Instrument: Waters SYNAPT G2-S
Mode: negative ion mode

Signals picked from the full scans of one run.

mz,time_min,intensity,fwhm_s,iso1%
356.159,11.68,4.0e2,49,-
278.971,11.68,3.4e2,20,-
326.188,11.68,2.6e2,63,-
644.757,11.68,2.4e2,36,-
776.773,11.68,2.4e2,53,-
125.930,11.68,2.4e2,124,-
596.883,11.68,1.5e2,43,-
213.038,11.74,4.4e2,104,-
292.986,11.74,3.8e2,128,-
449.219,11.74,3.2e2,36,-
705.815,11.82,3.0e2,45,-
518.823,11.82,2.4e2,28,-
490.815,11.88,4.2e2,41,-
364.858,11.88,3.4e2,71,-
569.841,11.88,3.0e2,72,-
679.807,11.88,2.3e2,43,-
333.937,11.88,2.2e2,76,-
279.163,11.94,8.1e2,32,-
157.012,11.94,7.5e2,153,-
806.736,11.94,5.5e2,56,-
712.752,11.94,5.3e2,53,-
246.038,11.94,4.9e2,96,-
842.781,11.94,4.6e2,108,-
516.821,11.94,3.5e2,33,-
236.961,11.94,2.5e2,69,-
814.696,11.94,2.4e2,48,-
600.768,11.94,2.0e2,43,-
798.719,11.94,1.8e2,28,-
836.683,11.94,1.5e2,33,-
700.720,11.94,1.4e2,23,-
680.847,11.94,1.4e2,32,-
840.783,12.02,1.3e3,43,-
355.159,12.02,1.3e3,28,-
213.015,12.02,9.3e2,149,-
170.944,12.02,5.7e2,35,-
265.875,12.02,3.0e2,52,-
434.852,12.02,2.8e2,25,-
341.005,12.02,2.7e2,36,-
225.955,12.02,2.6e2,60,-
416.999,12.02,2.0e2,33,-
532.792,12.02,1.9e2,56,-
736.760,12.07,6.1e2,80,-
654.789,12.07,5.7e2,80,-
128.959,12.07,5.4e2,109,-
142.996,12.07,3.6e2,68,-
544.831,12.07,3.1e2,65,-
600.785,12.07,3.0e2,52,-
673.862,12.07,2.0e2,76,-
817.745,12.07,1.9e2,23,-
389.161,12.15,6.2e2,36,-
757.827,12.15,3.9e2,65,-
197.964,12.15,3.3e2,84,-
417.883,12.15,3.2e2,23,-
684.733,12.15,2.8e2,32,-
492.811,12.15,2.6e2,93,-
742.848,12.15,2.1e2,45,-
802.770,12.15,2.1e2,32,-
167.034,12.15,2.1e2,36,-
558.801,12.21,6.2e2,133,-
154.947,12.21,4.6e2,113,-
781.780,12.21,3.1e2,49,-
838.700,12.21,2.8e2,28,-
834.749,12.21,2.6e2,93,-
605.867,12.21,2.6e2,36,-
137.025,12.21,2.0e2,52,-
282.908,12.21,1.8e2,53,-
376.904,12.21,1.5e2,23,-
746.784,12.29,5.7e2,45,-
538.886,12.29,4.5e2,52,-
187.097,12.29,4.3e2,61,-
197.992,12.29,2.8e2,60,-
737.750,12.29,2.7e2,45,-
844.749,12.29,2.3e2,25,-
818.776,12.29,1.9e2,69,-
516.814,12.35,6.7e2,56,-
796.711,12.35,3.7e2,125,-
460.864,12.35,3.3e2,193,-
793.779,12.35,2.3e2,45,-
265.938,12.35,2.3e2,88,-
151.012,12.35,1.9e2,28,-
742.695,12.35,1.4e2,20,-
820.719,12.41,5.5e2,33,-
196.024,12.41,5.3e2,153,-
349.911,12.41,4.1e2,43,-
722.789,12.41,3.8e2,63,-
353.215,12.41,2.0e2,40,-
101.942,12.41,1.6e2,36,-
840.691,12.41,1.4e2,16,-
806.730,12.48,5.5e2,53,-
138.020,12.48,4.4e2,96,-
839.733,12.48,3.2e2,56,-
275.169,12.48,2.9e2,56,-
832.783,12.48,2.0e2,21,-
136.863,12.48,1.7e2,52,-
364.865,12.54,5.2e2,101,-
808.744,12.54,4.7e2,20,-
209.079,12.54,3.9e2,229,-
836.694,12.54,3.4e2,45,-
644.760,12.54,3.3e2,88,-
768.704,12.54,2.5e2,68,-
